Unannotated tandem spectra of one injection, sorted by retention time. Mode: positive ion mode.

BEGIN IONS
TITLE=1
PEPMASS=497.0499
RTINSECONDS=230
321.018 100
303.012 50
275.015 47
323.016 42
277.012 36
229.057 23
322.027 17
276.017 15
305.009 14
324.016 14
172.123 12
494.767 12
184.074 11
322.986 11
427.185 10
488.764 10
495.327 10
328.174 9
253.141 9
372.134 9
321.074 8
131.035 8
161.062 8
165.086 8
199.103 8
231.051 8
358.969 8
125.033 8
END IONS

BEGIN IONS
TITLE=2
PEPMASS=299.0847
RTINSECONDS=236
140.018 100
182.025 50
117.058 25
299.081 22
141.022 19
85.026 18
183.028 14
118.061 11
128.077 10
148.021 9
159.012 9
201.093 8
297.170 8
93.070 8
111.116 8
167.958 8
234.160 8
248.916 7
103.055 7
112.024 6
141.122 6
144.994 6
297.099 6
241.142 6
211.046 5
229.142 5
257.194 5
297.226 5
END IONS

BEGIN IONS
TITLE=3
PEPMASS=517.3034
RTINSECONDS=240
462.268 100
480.273 35
126.021 29
337.251 29
463.277 27
227.146 12
319.244 10
498.286 9
89.058 9
199.145 9
208.064 9
223.149 8
481.290 8
177.113 8
464.275 7
133.091 7
320.236 7
119.082 6
124.080 6
227.176 6
482.290 6
187.146 6
221.139 6
338.259 5
159.114 5
295.238 5
514.260 5
168.095 5
END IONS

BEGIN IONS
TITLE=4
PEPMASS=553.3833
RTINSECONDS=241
553.384 100
337.253 22
499.352 17
89.059 12
177.108 10
453.278 9
128.073 8
133.088 8
517.374 8
232.133 7
145.095 6
221.137 6
375.174 5
481.334 5
518.226 5
319.248 5
376.175 5
551.282 5
163.108 4
452.260 4
207.033 4
414.309 4
551.330 4
303.982 4
538.285 4
139.051 4
274.182 4
279.830 4
END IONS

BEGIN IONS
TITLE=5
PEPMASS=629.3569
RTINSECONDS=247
531.386 100
549.399 61
532.391 41
550.404 21
175.120 10
533.397 9
177.112 7
627.730 5
133.085 5
188.105 5
496.348 3
147.116 3
209.127 3
498.189 3
310.012 3
412.980 3
435.352 3
175.148 3
437.339 3
551.418 3
353.164 3
353.188 3
515.357 3
621.701 3
166.086 2
437.785 2
453.240 2
629.360 2
END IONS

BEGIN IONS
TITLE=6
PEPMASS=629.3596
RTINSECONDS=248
531.393 100
549.404 40
532.395 34
550.401 18
175.114 6
89.060 6
221.140 6
534.427 5
620.066 4
629.357 4
615.268 4
177.117 4
451.208 4
102.066 4
411.217 4
537.397 4
218.118 3
364.210 3
513.383 3
627.310 3
627.249 3
155.093 3
185.140 3
241.161 3
281.219 3
531.313 3
533.392 3
120.064 3
END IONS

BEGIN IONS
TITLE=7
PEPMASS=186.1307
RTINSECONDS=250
163.115 100
181.126 29
186.131 21
145.101 16
93.036 7
127.099 6
75.027 6
107.052 5
135.946 5
145.851 4
162.007 4
179.977 4
153.086 3
163.937 3
168.913 3
101.040 3
115.055 3
76.030 3
114.970 2
143.996 2
END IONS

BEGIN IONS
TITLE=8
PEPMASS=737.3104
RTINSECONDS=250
575.257 100
250.108 31
456.214 30
266.097 29
440.224 25
308.144 19
441.232 17
737.308 15
618.257 15
379.133 14
688.375 14
576.265 14
644.262 14
352.024 12
457.070 12
231.094 12
278.092 10
215.010 10
320.152 10
385.131 10
383.919 9
409.232 9
457.258 9
482.199 9
291.104 9
438.213 9
577.271 9
351.159 8
END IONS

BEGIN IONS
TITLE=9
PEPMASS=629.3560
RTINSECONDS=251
531.390 100
532.392 35
533.408 20
175.117 15
629.364 14
177.117 11
176.128 11
158.094 10
527.213 10
414.303 10
549.399 10
133.088 9
337.286 9
418.016 8
627.322 7
325.806 7
141.092 7
469.214 7
117.094 7
300.856 7
608.225 7
559.825 7
80.054 6
401.304 6
467.207 6
513.378 6
433.310 6
511.820 6
END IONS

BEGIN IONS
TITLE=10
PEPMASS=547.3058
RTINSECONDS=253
414.301 100
415.304 24
432.311 23
454.296 22
416.306 15
221.150 15
161.133 12
144.074 12
317.177 11
331.189 10
433.319 10
133.085 10
264.158 9
329.155 9
131.083 9
368.192 9
339.267 8
124.080 8
282.166 8
323.162 8
87.037 7
201.171 7
290.210 7
412.291 7
494.308 7
89.049 7
210.118 7
288.989 6
END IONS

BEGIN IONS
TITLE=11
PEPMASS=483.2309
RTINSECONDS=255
483.228 100
440.225 54
466.203 33
250.101 32
121.029 21
441.226 20
276.116 18
365.066 16
422.215 15
292.145 12
104.106 9
467.216 7
366.060 7
293.150 7
380.166 5
251.108 5
480.315 5
318.162 4
194.043 4
379.156 4
425.154 4
468.197 4
481.273 4
277.119 4
334.126 4
381.137 4
336.156 4
389.191 4
END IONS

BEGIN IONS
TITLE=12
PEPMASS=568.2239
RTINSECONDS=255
565.398 100
470.261 72
89.060 50
133.086 48
452.247 42
124.081 33
488.264 32
506.279 30
177.108 24
190.115 22
566.400 22
414.307 20
146.094 18
199.124 18
232.128 18
155.099 17
471.251 16
447.239 15
408.250 14
507.288 14
379.290 13
472.258 13
143.074 13
222.139 13
139.073 13
427.289 13
527.182 13
416.344 12
END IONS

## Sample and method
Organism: Homo sapiens
Instrument: maXis
Study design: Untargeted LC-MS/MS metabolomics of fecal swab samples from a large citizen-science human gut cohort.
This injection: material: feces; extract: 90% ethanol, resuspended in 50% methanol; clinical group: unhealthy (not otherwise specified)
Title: AmericanGut3K dataset
